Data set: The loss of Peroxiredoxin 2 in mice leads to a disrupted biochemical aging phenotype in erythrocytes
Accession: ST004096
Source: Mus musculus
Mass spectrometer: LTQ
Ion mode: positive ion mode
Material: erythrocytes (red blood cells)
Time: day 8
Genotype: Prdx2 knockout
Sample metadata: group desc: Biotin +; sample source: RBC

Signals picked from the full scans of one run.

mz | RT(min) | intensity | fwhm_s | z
926.7 | 5.88 | 5.0e4 | 3 | 1
807.8 | 5.88 | 4.8e4 | 2 | -
427.2 | 5.88 | 4.2e4 | 3 | -
447.4 | 5.88 | 4.1e4 | 2 | 1
829.6 | 5.88 | 3.6e4 | 3 | -
104.2 | 5.88 | 3.4e4 | 2 | -
432.3 | 5.88 | 3.3e4 | 8 | -
224.1 | 5.88 | 3.0e4 | 7 | -
435.4 | 5.88 | 2.9e4 | 6 | -
429.3 | 5.88 | 2.4e4 | 4 | -
337.5 | 5.88 | 2.4e4 | 3 | -
466.3 | 5.88 | 2.3e4 | 4 | -
900.8 | 5.88 | 2.1e4 | 3 | 1
321.4 | 5.88 | 2.1e4 | 9 | -
271.3 | 5.88 | 1.9e4 | 7 | -
843.3 | 5.88 | 1.9e4 | 4 | -
471.6 | 5.88 | 1.9e4 | 4 | -
479.0 | 5.88 | 1.8e4 | 4 | -
272.2 | 5.88 | 1.8e4 | 3 | -
268.2 | 5.88 | 1.8e4 | 11 | -
159.1 | 5.88 | 1.8e4 | 9 | -
848.3 | 5.88 | 1.7e4 | 2 | -
820.2 | 5.88 | 1.6e4 | 2 | -
218.2 | 5.88 | 1.6e4 | 7 | -
430.3 | 5.88 | 1.5e4 | 3 | -
819.1 | 5.88 | 1.5e4 | 4 | -
288.2 | 5.88 | 1.5e4 | 4 | -
850.6 | 5.88 | 1.4e4 | 4 | -
648.4 | 5.88 | 1.4e4 | 8 | -
341.2 | 5.88 | 1.4e4 | 3 | -
446.3 | 5.88 | 1.3e4 | 3 | -
856.3 | 5.88 | 1.3e4 | 3 | -
294.3 | 5.88 | 1.3e4 | 11 | -
216.3 | 5.88 | 1.2e4 | 3 | -
527.3 | 5.88 | 1.1e4 | 5 | -
296.2 | 5.88 | 1.1e4 | 10 | -
497.1 | 5.88 | 1.1e4 | 6 | -
674.2 | 5.88 | 1.0e4 | 3 | -
149.0 | 5.89 | 5.4e4 | 11 | -
503.4 | 5.89 | 3.0e4 | 3 | -
103.2 | 5.89 | 2.9e4 | 9 | -
675.4 | 5.89 | 2.9e4 | 5 | -
189.2 | 5.89 | 2.7e4 | 13 | -
402.4 | 5.89 | 2.5e4 | 14 | -
403.3 | 5.89 | 1.9e4 | 4 | -
303.5 | 5.89 | 1.7e4 | 7 | -
877.2 | 5.89 | 1.4e4 | 4 | -
134.1 | 5.89 | 1.3e4 | 12 | -
481.4 | 5.89 | 1.2e4 | 5 | -
254.2 | 5.89 | 1.2e4 | 10 | -
600.1 | 5.89 | 1.1e4 | 4 | -
582.6 | 5.89 | 1.1e4 | 5 | -
116.2 | 5.89 | 1.1e4 | 7 | -
727.0 | 5.89 | 1.1e4 | 3 | -
916.2 | 5.89 | 1.0e4 | 5 | -
540.6 | 5.89 | 9.5e3 | 3 | -
405.2 | 5.89 | 5.0e4 | 2 | -
422.1 | 5.89 | 4.7e4 | 2 | -
535.5 | 5.89 | 3.1e4 | 2 | 1
436.1 | 5.89 | 2.6e4 | 7 | -
464.2 | 5.89 | 2.6e4 | 2 | 1
425.5 | 5.89 | 1.9e4 | 5 | -
513.4 | 5.89 | 1.8e4 | 4 | -
667.0 | 5.89 | 1.6e4 | 2 | -
890.9 | 5.89 | 1.3e4 | 4 | -
516.4 | 5.89 | 1.2e4 | 2 | -
918.5 | 5.89 | 1.1e4 | 3 | -
630.5 | 5.89 | 1.1e4 | 3 | -
744.4 | 5.90 | 5.0e4 | 6 | -
491.5 | 5.90 | 4.1e4 | 3 | 1
404.2 | 5.90 | 3.9e4 | 3 | -
911.6 | 5.90 | 2.2e4 | 2 | 1
463.4 | 5.90 | 1.7e4 | 5 | -
887.7 | 5.90 | 1.3e4 | 5 | -
862.6 | 5.90 | 9.6e3 | 8 | -
809.6 | 5.91 | 5.7e4 | 2 | -
807.3 | 5.91 | 4.9e4 | 2 | -
794.1 | 5.91 | 3.5e4 | 2 | -
777.7 | 5.91 | 2.4e4 | 2 | -
490.5 | 5.91 | 1.4e4 | 3 | -
850.2 | 5.91 | 1.3e4 | 4 | -
476.3 | 5.91 | 1.2e4 | 4 | -
242.6 | 5.91 | 1.2e4 | 2 | -
637.4 | 5.91 | 1.2e4 | 5 | -
162.0 | 5.91 | 1.2e4 | 7 | -
469.4 | 5.91 | 1.1e4 | 2 | -
959.3 | 5.91 | 1.1e4 | 4 | -
774.6 | 5.91 | 1.0e4 | 3 | -
896.6 | 5.92 | 2.1e4 | 4 | -
867.7 | 5.92 | 1.7e4 | 2 | -
776.6 | 5.92 | 1.3e4 | 5 | -
371.3 | 5.92 | 1.2e4 | 5 | -
388.2 | 5.92 | 7.5e4 | 2 | 1
232.0 | 5.92 | 1.5e4 | 4 | -
218.1 | 5.93 | 1.4e4 | 4 | -
400.4 | 5.93 | 1.2e4 | 2 | -
877.9 | 5.93 | 1.1e4 | 3 | -
411.3 | 5.94 | 5.8e4 | 2 | -
160.3 | 5.94 | 1.8e4 | 4 | -
860.5 | 5.94 | 1.6e4 | 5 | 1
